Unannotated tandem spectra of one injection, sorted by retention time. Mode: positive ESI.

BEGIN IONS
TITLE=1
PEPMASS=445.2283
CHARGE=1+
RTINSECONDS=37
129.1021 125
130.0499 35
147.0763 45
148.0604 34
155.0812 35
157.0971 31
173.1283 53
183.1130 38
185.1648 51
187.1076 110
187.1438 48
192.0325 41
199.1074 55
201.1232 113
213.1597 31
215.1390 125
217.1182 941
218.1221 60
220.1180 94
226.0822 39
229.1547 48
230.1135 43
231.0974 925
232.1013 54
243.1084 88
244.1290 88
245.1131 999
245.1332 32
246.1165 64
266.1384 118
360.1637 52
428.1910 42
END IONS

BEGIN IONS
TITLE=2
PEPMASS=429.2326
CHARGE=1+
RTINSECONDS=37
129.1021 61
147.0764 45
157.1335 37
169.1335 121
171.1492 46
187.1077 150
197.1284 173
213.1597 32
215.1391 43
218.1135 84
229.1547 34
231.0975 357
245.1131 999
246.1166 58
286.1761 105
330.1659 47
END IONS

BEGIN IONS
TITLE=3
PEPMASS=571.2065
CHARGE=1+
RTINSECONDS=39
102.0549 42
120.0807 310
129.1021 46
147.0765 35
166.0532 493
186.0914 62
187.1074 56
195.0763 126
213.0869 444
244.1294 78
249.1232 552
259.0746 421
277.0852 999
277.1179 451
278.0888 66
278.1216 31
295.0956 192
385.2022 51
388.1170 81
406.1264 84
406.1599 85
467.2076 64
471.1880 39
535.1844 66
554.2752 145
END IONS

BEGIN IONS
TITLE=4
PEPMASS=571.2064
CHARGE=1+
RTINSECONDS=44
102.0547 41
120.0807 278
129.1021 98
147.0760 41
166.0532 375
186.0907 50
187.1073 34
195.0763 135
213.0868 403
229.1541 55
244.1288 38
249.1233 419
250.1259 49
259.0746 352
270.1442 33
274.1284 36
277.0851 999
277.1180 427
278.0875 48
278.1204 34
295.0955 213
343.1720 61
385.2016 74
388.1163 70
406.1299 88
406.1594 102
467.2086 105
471.1851 52
535.1821 40
554.2762 270
END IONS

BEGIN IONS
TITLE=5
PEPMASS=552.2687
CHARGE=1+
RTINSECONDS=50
110.0712 37
129.1021 999
130.1055 37
136.0756 56
223.1554 43
231.0973 53
240.1340 115
241.0819 33
251.1502 44
258.1446 36
277.1544 50
294.1809 192
320.0916 39
387.1857 42
405.1735 42
437.2141 43
516.2441 32
534.2556 179
552.2752 60
END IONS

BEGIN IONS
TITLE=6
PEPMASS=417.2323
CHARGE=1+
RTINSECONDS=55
102.0549 39
110.0713 40
129.1022 125
130.0498 37
133.0606 65
143.1178 34
148.0602 82
156.0767 146
157.1335 51
170.0447 59
171.1126 44
175.1187 34
183.1127 32
185.1282 112
185.1647 999
186.1236 52
186.1680 64
187.0710 83
189.1232 96
199.1806 40
201.1232 126
203.1024 204
204.0977 39
205.0817 230
213.1595 324
215.1027 45
228.1339 43
229.1182 124
232.1290 63
270.1809 34
304.1617 33
END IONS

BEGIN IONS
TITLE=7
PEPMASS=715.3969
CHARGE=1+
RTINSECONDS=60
129.1021 103
155.0814 211
155.1176 72
187.1073 31
215.1392 34
226.1182 70
233.1493 107
240.1344 68
240.1698 70
258.1445 54
261.1442 63
268.1653 525
272.1593 39
279.1339 58
294.1444 37
307.1646 31
311.1714 94
311.2084 132
312.1541 35
329.1817 279
337.1509 32
339.2023 147
369.2128 110
387.2235 975
388.2260 96
440.2492 57
458.2610 286
459.2629 50
525.3032 48
568.3459 64
578.3300 75
596.3397 291
597.3427 54
614.3508 32
697.3864 70
715.3981 999
END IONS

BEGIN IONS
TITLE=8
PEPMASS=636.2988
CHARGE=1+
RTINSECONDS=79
129.1021 999
130.1056 51
185.1285 59
197.1282 31
205.0970 46
216.1342 116
226.1185 38
244.1290 68
245.0916 33
295.1400 54
306.1445 138
313.1503 163
331.1609 155
370.1723 151
396.1874 62
414.1978 116
432.2086 328
433.2119 36
434.2397 69
521.2704 37
536.1532 37
618.2896 43
636.2993 173
END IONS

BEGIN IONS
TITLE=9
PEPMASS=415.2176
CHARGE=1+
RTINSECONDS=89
129.1022 44
143.1179 44
148.0604 30
156.0766 35
171.1127 47
187.1076 999
188.1111 43
201.1232 179
211.1076 53
229.1546 266
245.1131 183
END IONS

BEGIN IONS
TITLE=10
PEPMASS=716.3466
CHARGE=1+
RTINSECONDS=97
129.1021 51
147.0762 55
166.0862 65
169.1335 357
173.1285 47
197.1284 614
201.1233 138
229.1545 87
230.0771 67
244.1292 193
246.1450 32
247.1290 76
270.1081 56
274.1031 78
295.1285 38
296.1968 70
326.1706 34
341.1815 49
344.1816 999
345.1849 73
355.1608 36
359.1194 153
369.1776 65
373.1719 166
427.2179 38
428.1929 37
452.2146 35
455.1770 48
456.1871 38
459.2082 37
470.2246 119
472.2042 53
569.2935 188
570.2959 33
698.3330 40
716.3419 108
END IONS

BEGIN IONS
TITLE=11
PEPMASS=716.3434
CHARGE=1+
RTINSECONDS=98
129.1021 111
147.0764 222
169.1334 423
173.1284 100
197.1283 645
201.1231 147
212.1027 68
215.1394 63
229.1180 60
229.1550 194
230.0768 204
244.1290 439
245.1134 75
246.1448 117
247.1288 98
258.1452 54
269.1244 65
270.1082 70
274.1032 95
342.0937 76
344.1814 999
345.1845 75
359.1194 503
369.1768 110
373.1719 139
427.2188 60
428.1917 59
456.1873 99
459.2088 69
470.2241 124
472.2029 188
473.2132 83
559.2532 85
569.2925 249
571.2746 53
716.3398 164
END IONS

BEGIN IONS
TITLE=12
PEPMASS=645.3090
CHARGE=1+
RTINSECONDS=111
187.1076 999
188.1110 44
201.1232 308
209.0918 66
213.0869 132
229.1182 212
231.0974 99
294.1444 45
298.1397 43
302.1344 37
312.1551 423
313.1582 35
330.1657 117
354.1656 36
413.2028 37
441.1975 139
END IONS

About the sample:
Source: Streptomyces sp.
Instrument: Q Exactive
Preparation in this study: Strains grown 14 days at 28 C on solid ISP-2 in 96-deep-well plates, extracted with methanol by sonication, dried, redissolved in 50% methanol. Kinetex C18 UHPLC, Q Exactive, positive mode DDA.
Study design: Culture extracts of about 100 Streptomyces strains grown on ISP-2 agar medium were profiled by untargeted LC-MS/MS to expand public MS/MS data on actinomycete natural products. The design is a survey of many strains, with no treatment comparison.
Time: 14 days
Medium: ISP-2 agar
Extract: methanol
Material: culture extract
Method: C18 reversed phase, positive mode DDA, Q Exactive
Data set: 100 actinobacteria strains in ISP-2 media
